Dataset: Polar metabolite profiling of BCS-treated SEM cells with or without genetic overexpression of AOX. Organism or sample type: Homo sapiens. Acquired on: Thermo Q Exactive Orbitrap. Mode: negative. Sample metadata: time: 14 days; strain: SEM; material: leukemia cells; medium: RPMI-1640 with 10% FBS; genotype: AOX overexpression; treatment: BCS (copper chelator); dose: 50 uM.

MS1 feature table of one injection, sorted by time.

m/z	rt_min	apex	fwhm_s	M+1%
589.026	9.53	2.0e5	9	-
327.033	9.53	1.8e5	11	24
108.004	9.53	1.6e5	25	-
377.042	9.53	1.5e5	18	-
418.980	9.53	1.4e5	8	11
208.986	9.53	1.2e5	18	-
407.044	9.53	1.1e5	8	-
88.004	9.56	3.7e5	276	-
129.056	9.56	1.9e5	170	-
423.039	9.56	1.2e5	3	-
337.041	9.56	8.4e4	9	-
405.029	9.56	7.2e4	6	40
104.035	9.58	5.3e5	10	-
146.038	9.58	1.8e5	10	-
353.054	9.58	1.6e5	13	-
201.113	9.58	8.6e4	40	-
144.111	9.58	8.6e4	31	-
123.015	9.58	8.4e4	30	-
453.014	9.58	8.1e4	16	15
233.030	9.58	6.7e4	15	-
102.056	9.61	8.8e5	6	-
213.981	9.61	4.8e5	36	-
369.057	9.61	3.2e5	21	-
323.062	9.61	2.6e5	21	16
108.042	9.61	2.5e5	9	-
174.961	9.61	2.2e5	7	-
409.008	9.61	1.9e5	14	-
339.057	9.61	1.3e5	18	11
149.034	9.61	1.3e5	9	-
237.124	9.61	1.2e5	46	-
146.018	9.61	9.2e4	12	-
337.012	9.61	7.3e4	21	-
74.025	9.63	5.0e5	13	-
279.939	9.63	2.9e5	10	-
166.054	9.63	2.0e5	161	-
124.023	9.63	1.7e5	49	-
407.027	9.63	1.6e5	16	-
96.977	9.63	1.4e5	162	-
390.048	9.63	1.4e5	15	-
294.083	9.63	1.2e5	13	-
337.063	9.63	1.0e5	7	-
186.953	9.63	9.0e4	12	-
86.025	9.63	7.9e4	45	-
366.042	9.63	7.6e4	9	-
298.054	9.63	6.8e4	6	-
536.029	9.63	6.5e4	13	-
390.998	9.65	1.0e5	13	-
319.048	9.65	8.5e4	18	-
331.047	9.65	7.7e4	10	-
152.060	9.66	1.5e6	10	-
315.081	9.66	8.2e5	7	8
168.028	9.66	6.7e5	12	-
129.039	9.66	4.9e5	10	-
344.060	9.66	4.3e5	10	-
190.036	9.66	3.9e5	31	-
136.040	9.66	2.5e5	21	-
147.043	9.66	2.5e5	9	-
535.026	9.66	1.7e5	24	-
134.049	9.66	1.5e5	9	-
315.069	9.66	1.2e5	7	-
127.076	9.66	1.0e5	4	-
151.056	9.66	9.8e4	7	-
349.059	9.66	8.7e4	8	-
118.041	9.66	8.2e4	31	-
172.061	9.66	7.9e4	7	-
174.013	9.66	7.7e4	21	-
331.055	9.66	7.5e4	7	-
356.977	9.66	7.2e4	7	-
273.092	9.66	6.6e4	6	-
313.037	9.66	6.4e4	7	-
232.082	9.68	1.2e5	10	-
276.072	9.68	1.1e5	12	-
425.003	9.68	9.6e4	10	-
214.048	9.68	1.5e6	12	6
175.018	9.68	7.6e5	6	-
278.947	9.68	2.7e5	8	-
366.068	9.68	1.8e5	17	-
390.080	9.68	1.8e5	8	-
175.037	9.68	1.3e5	16	-
116.035	9.68	1.2e5	33	-
166.044	9.68	1.0e5	9	-
93.001	9.68	8.2e4	25	-
93.019	9.68	7.9e4	10	-
413.066	9.68	7.4e4	15	-
234.158	9.68	6.9e4	7	-
321.095	9.68	6.8e4	10	-
360.025	9.68	6.5e4	13	-
185.082	9.71	1.4e5	138	-
145.998	9.71	1.4e5	12	-
185.112	9.71	1.3e5	31	-
380.047	9.71	1.2e5	13	-
275.041	9.71	7.8e4	9	-
232.946	9.71	7.3e4	7	-
113.061	9.71	6.6e4	16	-
388.032	9.71	6.5e4	12	-
329.112	9.73	3.3e5	7	-
175.035	9.73	1.9e5	6	-
550.117	9.73	1.5e5	15	-
320.062	9.73	1.4e5	16	24
128.007	9.73	8.1e4	12	-
206.030	9.73	7.6e4	15	-
187.061	9.73	7.6e4	30	-
358.091	9.73	7.5e4	10	-
265.020	9.73	6.6e4	10	-
436.081	9.75	1.2e5	15	-
123.999	9.76	6.1e5	24	-
165.019	9.76	3.6e5	515	-
534.122	9.76	1.9e5	6	-
350.073	9.76	1.9e5	7	-
185.969	9.76	1.1e5	28	-
156.030	9.76	9.4e4	12	-
568.130	9.76	7.0e4	28	-
100.040	9.76	6.7e4	40	-
154.027	9.78	7.9e5	12	-
435.078	9.78	6.6e5	15	-
130.051	9.78	4.7e5	10	-
114.019	9.78	1.8e5	15	-
98.025	9.78	1.7e5	89	-
337.094	9.78	1.1e5	9	-
261.073	9.78	1.0e5	11	-
199.097	9.78	8.8e4	30	-
166.040	9.78	6.8e4	16	-
351.094	9.78	6.7e4	6	-
78.959	9.81	7.7e5	13	-
257.981	9.81	4.7e5	3	11
245.062	9.81	2.1e5	10	23
95.962	9.81	1.7e5	12	-
220.032	9.81	1.3e5	10	-
163.061	9.81	9.3e4	22	-
123.993	9.81	8.1e4	6	-
155.071	9.81	7.6e4	12	-
160.061	9.81	7.5e4	9	-
275.092	9.81	6.6e4	53	-
137.041	9.83	1.4e6	10	-
168.043	9.83	1.0e6	12	-
122.985	9.83	4.9e5	12	-
280.035	9.83	3.1e5	9	-
134.047	9.83	2.7e5	12	-
228.064	9.83	1.6e5	9	-
74.991	9.83	1.5e5	138	-
88.040	9.83	1.3e5	12	-
131.082	9.83	9.4e4	10	-
157.051	9.83	9.1e4	63	-
167.035	9.83	8.8e4	9	-
427.125	9.83	8.3e4	6	-
205.035	9.83	7.8e4	12	-
183.102	9.83	7.2e4	28	-
114.056	9.83	6.8e4	19	-
242.080	9.85	2.3e5	13	-
218.035	9.86	2.7e5	10	-
152.012	9.86	2.5e5	13	-
183.062	9.86	2.4e5	13	-
145.051	9.86	1.9e5	31	-
392.095	9.86	1.1e5	24	-
116.983	9.86	9.2e4	15	-
146.025	9.86	8.5e4	24	-
374.086	9.88	2.5e5	21	-
277.144	9.88	1.5e5	100	-
129.030	9.88	1.0e5	13	-
184.038	9.88	9.6e4	10	-
869.192	9.88	7.3e4	7	-
229.958	9.91	1.5e5	16	-
197.994	9.91	1.2e5	10	-
343.091	9.91	6.7e4	7	-
686.125	9.93	7.0e5	10	29
197.977	9.93	1.7e5	10	-
300.049	9.93	1.4e5	9	-
689.128	9.93	1.2e5	10	23
153.990	9.93	1.1e5	9	-
147.035	9.93	1.0e5	6	-
198.060	9.93	8.6e4	24	-
334.125	9.93	8.0e4	7	-
364.070	9.93	6.9e4	10	-
412.064	9.93	6.7e4	12	-
307.064	9.95	1.3e6	10	-
525.036	9.95	2.3e5	13	-
251.024	9.96	2.7e5	7	-
197.978	9.96	2.1e5	10	-
154.003	9.96	1.3e5	10	-
193.035	9.96	1.2e5	18	-
156.001	9.96	1.2e5	7	-
249.061	9.96	9.1e4	9	-
354.073	9.96	7.5e4	10	-
267.072	9.96	7.3e4	10	-
252.525	9.96	6.9e4	3	-
375.038	9.98	1.5e6	3	-
393.049	9.98	1.2e6	3	11
364.991	9.98	6.2e5	5	18
257.981	9.98	5.3e5	5	-
374.041	9.98	3.9e5	3	-
359.043	9.98	3.3e5	6	-
351.057	9.98	2.8e5	4	-
473.081	9.98	1.4e5	12	40
259.985	9.98	1.1e5	5	-
260.992	9.98	7.6e4	6	-
226.083	9.98	7.4e4	9	-
71.014	9.98	4.3e5	7	-
172.010	9.98	1.9e5	10	-
308.068	9.98	1.4e5	7	-
197.057	9.98	1.4e5	9	-
